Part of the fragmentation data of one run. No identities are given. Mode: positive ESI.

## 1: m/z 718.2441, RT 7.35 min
msms = [(104.107, 8.2), (147.120, 13.1), (175.155, 14.3), (184.073, 100.0), (279.109, 13.5), (280.116, 4.5), (331.187, 19.6), (369.354, 88.0), (370.347, 41.5), (371.366, 10.4), (599.505, 26.4), (603.527, 13.2), (700.524, 21.4), (701.498, 21.4)]

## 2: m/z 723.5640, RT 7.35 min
msms = [(367.338, 3.3), (368.338, 5.0), (384.331, 2.1), (579.538, 11.5), (580.534, 26.0), (581.542, 22.1), (582.543, 100.0), (688.569, 3.2), (723.562, 88.0)]

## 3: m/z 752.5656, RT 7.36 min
msms = [(349.199, 3.6), (361.273, 17.1), (367.212, 4.1), (367.341, 1.8), (369.350, 45.2), (370.355, 2.6), (392.292, 10.3), (484.280, 2.0), (573.476, 2.5), (611.536, 4.5), (717.541, 6.9), (734.562, 2.6), (735.554, 5.5), (752.567, 100.0)]

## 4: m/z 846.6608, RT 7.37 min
msms = [(184.073, 10.7), (759.560, 2.2), (788.614, 100.0), (846.653, 36.0)]

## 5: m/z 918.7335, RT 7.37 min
msms = [(277.218, 4.4), (293.211, 6.3), (573.489, 17.5), (589.478, 13.0), (605.473, 19.3), (609.452, 5.4), (627.462, 29.0), (759.582, 7.5), (783.620, 14.7), (865.687, 56.5), (883.693, 41.6), (883.719, 19.7), (901.698, 5.5), (918.732, 100.0)]

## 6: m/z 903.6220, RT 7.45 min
msms = [(219.175, 43.5), (362.173, 5.3), (525.284, 7.0), (564.340, 11.8), (581.342, 9.3), (632.323, 6.1), (742.444, 6.2), (743.451, 18.3), (782.508, 5.4), (799.512, 63.4), (816.637, 25.7), (850.699, 93.1), (868.708, 10.6), (903.632, 100.0)]

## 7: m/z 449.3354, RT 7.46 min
msms = [(59.063, 100.0), (241.060, 10.3), (419.315, 31.6)]

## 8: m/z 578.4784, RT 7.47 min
msms = [(161.136, 2.1), (179.100, 2.2), (195.120, 3.0), (263.160, 4.0), (477.383, 4.2), (533.452, 100.0), (561.448, 25.4), (561.487, 3.2)]

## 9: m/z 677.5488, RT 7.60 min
msms = [(109.104, 2.3), (161.134, 3.1), (215.179, 2.0), (259.240, 2.5), (291.196, 6.5), (309.207, 9.9), (337.273, 1.6), (367.335, 4.6), (369.350, 35.7), (383.329, 41.4), (397.299, 1.4), (617.177, 2.2), (659.540, 3.6), (677.544, 100.0)]

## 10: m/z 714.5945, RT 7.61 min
msms = [(161.131, 4.2), (295.221, 3.6), (311.223, 4.4), (367.332, 12.3), (369.348, 100.0), (370.355, 13.7), (371.357, 11.2), (385.350, 3.7), (661.548, 10.6), (661.571, 3.6), (679.557, 13.4), (696.598, 6.0), (697.574, 6.6), (714.595, 59.3)]

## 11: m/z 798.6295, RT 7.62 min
msms = [(149.025, 1.9), (184.073, 7.9), (317.210, 1.1), (335.219, 1.7), (369.351, 10.4), (391.283, 10.6), (397.381, 3.8), (501.357, 4.7), (577.510, 1.1), (739.528, 1.6), (763.624, 1.6), (780.564, 1.1), (781.597, 5.1), (798.627, 100.0)]

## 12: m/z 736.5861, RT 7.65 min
msms = [(147.117, 2.5), (161.133, 2.8), (243.211, 2.4), (315.195, 4.2), (333.205, 7.3), (351.216, 8.5), (369.350, 100.0), (463.304, 3.9), (575.500, 9.1), (683.533, 2.3), (701.548, 9.4), (719.556, 14.6), (736.578, 72.8)]

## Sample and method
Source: Rattus norvegicus
Study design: Plasma metabolomics of high and low capacity running rats fed ad libitum or calorie restricted (40%) for one year. Animals were sampled fed or fasted. The aim is to link caloric restriction effects to intrinsic oxidative capacity.
Sample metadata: method: reversed phase LC-QTOF; time: 52 weeks of diet; genotype: high capacity runner; feeding state: Fed; material: plasma; treatment: caloric restriction 40%
Study: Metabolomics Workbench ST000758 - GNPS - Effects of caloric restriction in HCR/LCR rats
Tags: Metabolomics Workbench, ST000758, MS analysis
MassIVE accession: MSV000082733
